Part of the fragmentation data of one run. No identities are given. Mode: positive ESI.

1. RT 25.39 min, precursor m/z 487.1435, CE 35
326.0591:44 349.1035:51 381.1474:49 413.9804:46 415.0908:121 454.2097:228 455.0312:999

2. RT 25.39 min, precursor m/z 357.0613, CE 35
325.0119:114 339.0244:999 341.0077:135

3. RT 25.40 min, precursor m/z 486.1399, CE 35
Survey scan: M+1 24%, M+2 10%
324.9081:52 348.2313:51 380.0129:44 414.1418:94 454.0341:999

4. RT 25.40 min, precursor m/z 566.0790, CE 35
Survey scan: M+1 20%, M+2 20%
219.0636:239 348.1353:97 436.9015:999 490.9795:173 547.9480:42

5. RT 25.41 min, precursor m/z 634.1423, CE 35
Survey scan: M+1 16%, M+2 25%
219.1959:71 348.1792:999 587.8173:55 615.8586:189

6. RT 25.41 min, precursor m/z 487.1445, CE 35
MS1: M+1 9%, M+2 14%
349.2302:40 381.2260:40 414.0548:49 415.1096:121 454.1916:319 455.0426:999 471.9370:66

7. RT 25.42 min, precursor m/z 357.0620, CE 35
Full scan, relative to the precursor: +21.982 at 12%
325.0451:95 339.0365:999 340.9193:138

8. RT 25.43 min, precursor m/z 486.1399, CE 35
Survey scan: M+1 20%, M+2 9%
219.1029:42 325.0892:40 348.1833:41 414.0208:119 453.9928:999

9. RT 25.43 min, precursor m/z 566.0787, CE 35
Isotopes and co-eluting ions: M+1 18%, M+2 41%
219.1205:216 348.1432:89 413.0714:41 436.9580:999 491.0757:147 547.8829:76

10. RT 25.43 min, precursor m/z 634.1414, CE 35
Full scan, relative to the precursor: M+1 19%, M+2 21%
219.1510:86 348.1016:999 587.8518:52 598.0139:46 615.7444:201

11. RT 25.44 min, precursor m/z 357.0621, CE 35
325.0091:103 339.0502:999 341.0135:137

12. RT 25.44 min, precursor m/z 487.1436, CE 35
349.2761:43 415.1106:108 454.1487:100 455.0394:999 471.9301:58

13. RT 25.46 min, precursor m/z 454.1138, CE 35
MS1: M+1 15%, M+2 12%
179.1411:85 202.0894:77 219.1345:999 251.0525:132 308.0522:150 324.9144:417 348.0801:425 378.9511:70 380.0914:90

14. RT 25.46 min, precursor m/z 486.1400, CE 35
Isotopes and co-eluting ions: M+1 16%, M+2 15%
219.1250:45 324.9217:41 348.1772:63 414.1198:112 453.9890:999 470.8807:46

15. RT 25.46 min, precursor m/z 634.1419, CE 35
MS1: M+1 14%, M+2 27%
219.1309:103 348.1904:999 587.8746:59 615.7691:164

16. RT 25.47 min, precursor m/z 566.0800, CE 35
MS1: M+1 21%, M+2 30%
219.0862:256 348.1646:90 436.8892:999 491.0648:167 547.9986:123

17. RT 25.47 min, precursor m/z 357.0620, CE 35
325.1055:113 339.0786:999 341.0015:151

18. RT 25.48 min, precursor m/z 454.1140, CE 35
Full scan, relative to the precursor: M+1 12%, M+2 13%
179.0341:106 202.0379:72 219.0866:999 251.1053:126 308.1956:140 324.9333:386 348.1852:434 378.9778:75 380.0729:61

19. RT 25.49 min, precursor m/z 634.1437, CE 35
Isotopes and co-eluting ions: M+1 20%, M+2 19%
219.1609:79 348.1151:999 587.8900:46 615.8012:202

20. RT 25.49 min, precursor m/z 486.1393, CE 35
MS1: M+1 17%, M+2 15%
219.0035:52 324.9770:47 348.1974:55 380.0847:41 414.0871:135 453.9797:999 454.8813:47 470.8168:92

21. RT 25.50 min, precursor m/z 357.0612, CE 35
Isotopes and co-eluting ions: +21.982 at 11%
325.0692:99 339.0251:999 340.9631:139

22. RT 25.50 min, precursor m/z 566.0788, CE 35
219.1517:210 348.2123:131 436.9042:999 491.0967:163 547.8974:178

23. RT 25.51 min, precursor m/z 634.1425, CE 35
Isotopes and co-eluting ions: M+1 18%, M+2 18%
219.0638:91 348.1289:999 587.8937:92 597.9968:56 615.8000:180

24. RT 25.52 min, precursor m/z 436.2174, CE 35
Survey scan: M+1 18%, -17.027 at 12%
137.1557:58 224.1352:53 248.9860:112 283.0789:44 290.7179:52 296.8357:54 314.2213:75 321.2884:66 325.7037:56 333.1777:44 348.1179:47 363.9563:62 378.8762:48 380.0491:66 390.0346:52 392.1151:61 394.8433:56 397.9300:75 400.9487:78 404.1292:159 417.4809:117 418.2402:999 419.9717:140 420.9717:180 422.0785:86

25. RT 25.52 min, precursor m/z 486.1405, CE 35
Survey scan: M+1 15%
219.1989:56 324.9890:50 348.0894:65 380.0656:49 414.1445:118 454.0385:999 454.8975:46 470.7887:64

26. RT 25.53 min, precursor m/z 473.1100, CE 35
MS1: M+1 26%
216.9134:59 267.0857:999 277.0103:61 279.0321:120 309.0573:219 339.0347:114 368.3253:79 369.0194:846 387.0439:540 428.9805:275 454.8160:51

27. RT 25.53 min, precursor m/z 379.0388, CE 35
309.9736:315 310.9330:999

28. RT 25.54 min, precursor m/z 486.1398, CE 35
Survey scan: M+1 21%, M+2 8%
219.1302:58 325.0553:56 348.1725:58 380.0851:45 414.1248:135 454.0292:999

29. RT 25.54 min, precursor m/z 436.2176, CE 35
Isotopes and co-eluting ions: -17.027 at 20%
195.0852:221 273.2435:54 274.1403:44 277.1133:61 295.1229:45 302.2791:60 310.1319:56 314.2535:40 322.1077:64 323.1368:82 338.0637:82 339.0789:59 341.0356:58 355.2101:43 367.0475:56 371.6575:135 372.4177:82 380.1869:75 381.2184:91 389.7310:141 390.9357:125 392.1873:62 393.1135:50 395.1678:87 403.1144:76 404.0630:44 405.1626:86 407.8434:130 408.9013:54 413.7324:131 418.3885:999 420.2802:118 421.4654:302 427.8108:128

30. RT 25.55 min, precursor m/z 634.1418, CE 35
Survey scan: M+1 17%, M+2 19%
219.2078:77 348.0845:999 492.0719:43 543.8900:64 587.8696:87 615.8815:171

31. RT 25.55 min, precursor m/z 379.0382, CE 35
310.0069:342 310.9808:999

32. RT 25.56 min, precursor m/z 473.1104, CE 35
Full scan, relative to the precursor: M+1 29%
217.0242:43 267.0943:913 276.9072:60 279.1005:109 309.1359:198 338.9976:88 368.8714:999 387.1266:502 429.0191:201

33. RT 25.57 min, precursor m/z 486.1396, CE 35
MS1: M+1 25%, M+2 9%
219.1740:73 324.9597:54 348.1552:60 414.0606:134 454.0350:999

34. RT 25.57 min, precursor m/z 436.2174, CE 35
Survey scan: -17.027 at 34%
195.1432:208 206.9427:56 224.2734:172 248.9816:54 250.7604:40 255.3170:92 279.0358:83 279.9781:45 313.0312:45 317.7952:46 321.6839:47 349.7185:70 355.0583:49 356.0064:59 390.8662:118 392.0399:55 394.9668:115 400.8197:45 404.2850:183 405.3618:110 407.9128:41 408.9535:42 412.0825:52 418.2881:999 421.2990:71 426.8665:80

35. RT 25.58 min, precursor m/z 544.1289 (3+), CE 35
219.1455:98 348.1396:999 422.1259:144 430.0022:91 454.0586:192 469.9724:132 525.9985:181

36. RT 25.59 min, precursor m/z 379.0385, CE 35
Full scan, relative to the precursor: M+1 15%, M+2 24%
309.9826:353 310.9616:999

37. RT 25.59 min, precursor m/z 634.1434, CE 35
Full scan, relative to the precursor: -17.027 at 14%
219.1743:96 348.1718:999 485.9260:41 525.9269:42 587.9823:230 615.9247:162

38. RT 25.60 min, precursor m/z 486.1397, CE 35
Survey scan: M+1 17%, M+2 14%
219.1095:66 324.9509:73 348.0536:65 380.0320:48 414.0196:117 454.0082:999

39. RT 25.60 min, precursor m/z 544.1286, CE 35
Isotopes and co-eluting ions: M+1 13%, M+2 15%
219.1608:79 348.1079:999 422.0135:103 453.9536:168 470.0690:71 526.0479:58

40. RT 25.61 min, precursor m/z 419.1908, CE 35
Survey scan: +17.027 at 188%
129.8915:51 153.1647:216 171.2043:189 241.2280:68 254.9972:138 283.6877:86 288.1771:95 290.6999:70 318.1470:47 340.7327:64 364.8675:42 367.7170:204 377.9929:301 382.1070:417 387.1769:90 389.6590:90 396.0717:999 401.0430:168 406.9279:434 408.0114:695 408.7374:77 410.3037:70

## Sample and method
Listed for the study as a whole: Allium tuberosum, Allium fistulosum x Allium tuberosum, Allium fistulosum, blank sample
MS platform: LTQ-FT (Thermo Fisher Scientific)
Sample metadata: tissue: leaf; cultivar: Nissatonegi; organism: Allium fistulosum
Data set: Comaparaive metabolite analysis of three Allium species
